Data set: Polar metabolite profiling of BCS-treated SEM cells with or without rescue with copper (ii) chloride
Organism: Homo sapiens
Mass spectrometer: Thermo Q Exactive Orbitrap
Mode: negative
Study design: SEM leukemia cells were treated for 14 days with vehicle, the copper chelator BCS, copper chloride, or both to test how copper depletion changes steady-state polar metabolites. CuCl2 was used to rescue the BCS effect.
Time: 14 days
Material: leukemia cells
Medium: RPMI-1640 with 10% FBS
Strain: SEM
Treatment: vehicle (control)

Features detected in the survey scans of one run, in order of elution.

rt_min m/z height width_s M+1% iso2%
2.28 343.213 3.7e5 15 15 -
2.28 207.012 3.3e5 7 - -
2.28 127.076 3.0e5 13 - -
2.28 449.049 2.9e5 7 16 -
2.28 431.229 2.0e5 6 - -
2.28 191.071 1.8e5 7 - -
2.28 285.126 1.8e5 4 - -
2.28 335.114 1.7e5 6 - -
2.28 147.045 1.6e5 9 - -
2.28 166.016 1.4e5 73 - -
2.28 187.134 1.4e5 6 - -
2.28 185.028 1.3e5 6 - -
2.28 198.954 1.2e5 10 - -
2.28 245.039 1.1e5 6 - -
2.28 184.992 1.0e5 6 - -
2.30 318.985 2.6e5 5 - -
2.31 126.996 1.6e6 7 - -
2.31 197.013 1.4e6 7 - -
2.31 350.046 9.2e5 4 18 -
2.31 235.036 8.2e5 4 9 -
2.31 112.986 6.0e5 40 - -
2.31 291.160 5.8e5 6 19 -
2.31 324.055 5.4e5 4 - -
2.31 182.046 5.3e5 6 - -
2.31 163.077 5.0e5 19 - -
2.31 199.009 4.8e5 4 - -
2.31 191.046 4.6e5 7 - -
2.31 295.046 3.2e5 8 30 -
2.31 272.068 3.0e5 4 - -
2.31 547.956 2.9e5 6 - -
2.31 270.044 2.8e5 4 - -
2.31 211.098 2.7e5 16 - -
2.31 150.020 2.6e5 6 - -
2.31 194.039 2.4e5 7 - -
2.31 527.034 2.3e5 5 31 -
2.31 345.171 2.2e5 5 - -
2.31 243.124 2.1e5 6 - -
2.31 336.996 2.0e5 9 - -
2.31 111.045 1.9e5 9 - -
2.31 381.092 1.8e5 3 - -
2.31 348.067 1.7e5 4 - -
2.31 173.082 1.7e5 66 - -
2.31 227.501 1.7e5 3 - -
2.31 425.081 1.6e5 4 - -
2.31 345.229 1.3e5 6 - -
2.31 398.230 1.2e5 4 - -
2.31 215.093 1.2e5 13 - -
2.31 154.087 1.1e5 12 - -
2.31 227.093 1.0e5 9 - -
2.31 543.028 1.0e5 6 - -
2.33 334.051 1.0e6 4 15 -
2.33 443.038 5.9e5 3 20 -
2.33 529.997 4.1e5 6 35 -
2.33 271.097 4.0e5 6 20 -
2.33 351.218 3.7e5 6 27 -
2.33 365.198 3.2e5 9 - -
2.33 359.208 1.4e5 10 - -
2.33 306.056 1.3e5 6 - -
2.33 350.206 1.2e5 24 - -
2.33 302.991 1.1e5 6 - -
2.33 475.111 1.2e6 3 19 -
2.33 157.087 9.2e5 10 - -
2.33 319.119 8.8e5 5 27 -
2.33 150.044 7.2e5 4 - -
2.33 152.035 6.1e5 12 - -
2.33 183.103 6.1e5 7 - -
2.33 169.087 5.6e5 9 - -
2.33 219.023 4.3e5 7 - -
2.33 185.082 4.2e5 15 - -
2.33 551.054 4.0e5 4 - -
2.33 187.098 3.7e5 22 - -
2.33 421.018 3.5e5 4 - -
2.33 253.047 3.5e5 4 - -
2.33 133.041 3.4e5 6 - -
2.33 136.054 3.4e5 4 - -
2.33 125.061 3.0e5 24 - -
2.33 171.066 2.9e5 66 - -
2.33 609.118 2.8e5 3 - -
2.33 461.041 2.7e5 4 - -
2.33 471.992 2.6e5 3 - -
2.33 549.968 2.5e5 5 32 -
2.33 526.165 2.4e5 4 - -
2.33 163.051 2.3e5 6 - -
2.33 131.071 2.3e5 44 - -
2.33 167.017 2.2e5 6 - -
2.33 122.025 2.2e5 16 - -
2.33 199.098 2.2e5 31 - -
2.33 212.002 2.0e5 13 - -
2.33 588.105 2.0e5 3 - -
2.33 497.092 2.0e5 3 - -
2.33 232.024 1.9e5 6 - -
2.33 362.993 1.9e5 48 - -
2.33 225.077 1.9e5 9 - -
2.33 396.033 1.8e5 4 - -
2.33 125.097 1.8e5 6 - -
2.33 263.013 1.8e5 6 - -
2.33 373.992 1.8e5 3 - -
2.33 417.212 1.7e5 3 - -
2.33 209.990 1.6e5 7 - -
2.33 541.172 1.6e5 4 - -
2.33 138.002 1.6e5 9 - -
2.33 107.061 1.6e5 6 - -
2.33 385.035 1.6e5 4 - -
2.33 545.974 1.5e5 4 - -
2.33 306.968 1.5e5 4 - -
2.33 428.002 1.5e5 4 - -
2.33 661.058 1.4e5 6 - -
2.33 170.028 1.4e5 57 - -
2.33 236.093 1.3e5 3 - -
2.33 265.072 1.3e5 4 - -
2.33 298.039 1.3e5 5 - -
2.33 434.997 1.3e5 4 - -
2.33 168.030 1.2e5 30 - -
2.33 251.129 1.1e5 6 - -
2.33 381.192 1.1e5 4 - -
2.33 293.150 1.1e5 4 - -
2.33 229.023 1.1e5 5 - -
2.33 241.072 1.0e5 4 - -
2.33 357.192 1.0e5 4 - -
2.33 355.176 1.0e5 4 - -
2.33 327.072 1.0e5 9 - -
2.33 466.987 1.0e5 5 - -
2.33 407.135 9.9e4 4 - -
2.33 562.115 9.8e4 3 - -
2.33 515.680 9.7e4 4 - -
2.33 256.155 9.6e4 3 - -
2.33 351.003 9.6e4 3 - -
2.35 490.881 6.0e5 6 20 -
2.35 261.134 4.8e5 5 - -
2.35 259.034 2.3e5 6 - -
2.35 531.975 1.1e5 4 - -
2.36 307.046 6.0e5 18 16 -
2.36 143.071 4.6e5 91 - -
2.36 367.031 4.6e5 15 22 -
2.36 429.022 2.4e5 6 14 -
2.36 325.166 2.1e5 6 34 -
2.36 146.025 1.9e5 18 - -
2.36 254.698 1.9e5 6 - -
2.36 113.061 1.6e5 64 - -
2.36 452.970 1.2e5 4 - -
2.36 392.056 1.2e5 7 - -
2.36 141.056 1.1e5 10 - -
2.36 213.077 1.1e5 18 - -
2.38 161.001 1.0e5 15 - -
2.41 93.034 7.3e5 16 - -
2.41 269.067 1.1e5 18 - -
2.43 536.985 9.9e4 21 18 -
2.43 217.977 2.9e5 9 - -
2.43 174.023 1.2e5 10 - -
2.43 160.897 1.2e5 10 - -
2.46 118.904 5.2e5 13 - -
2.46 116.907 4.5e5 16 - -
2.46 172.991 4.4e5 12 - -
2.46 120.901 1.4e5 15 - -
2.46 162.894 1.1e5 13 - -
2.48 137.024 2.7e5 24 - -
2.51 195.066 5.2e5 14 - -
2.51 136.017 3.2e5 15 - -
2.51 152.044 1.3e5 15 - -
2.53 417.047 2.4e5 20 - -
2.53 161.025 1.5e5 14 - -
2.56 381.981 6.4e5 14 16 -
2.56 169.098 2.2e5 87 - -
2.56 149.001 1.9e5 12 - -
2.58 150.002 2.1e5 89 - -
2.58 108.996 1.5e5 61 - -
2.60 238.018 1.2e5 17 - -
2.61 210.023 7.9e5 17 - -
2.61 168.013 4.4e5 30 - -
2.61 165.056 3.6e5 14 - -
2.61 123.045 2.4e5 21 - -
2.61 74.991 1.9e5 27 - -
2.61 169.014 1.7e5 21 - -
2.61 181.051 1.7e5 15 - -
2.61 180.005 1.7e5 12 - -
2.61 151.999 1.6e5 12 - -
2.61 167.005 1.2e5 20 - -
2.63 239.020 6.0e5 11 10 -
2.63 237.041 3.6e5 12 - -
2.63 282.008 1.8e5 16 - -
2.63 225.041 5.3e5 15 14 -
2.63 254.013 1.6e5 18 - -
2.63 139.007 1.5e5 17 - -
2.63 93.001 1.1e5 53 - -
2.63 321.026 9.9e4 12 - -
2.66 220.936 1.1e5 35 - -
2.68 166.054 1.5e6 9 - -
2.68 154.999 1.2e6 23 - -
2.68 299.041 2.7e5 14 - -
2.68 398.970 1.6e5 19 - -
2.68 92.022 1.6e5 42 - -
2.71 221.946 1.5e5 11 - -
2.71 93.019 1.1e5 18 - -
2.73 83.014 1.2e6 11 - -
2.73 180.989 2.6e5 69 - -
2.73 549.969 2.5e5 23 - -
2.73 217.036 2.1e5 17 - -
2.73 85.029 2.1e5 82 - -
2.73 262.940 1.7e5 13 - -
2.76 126.012 1.9e6 14 7 32
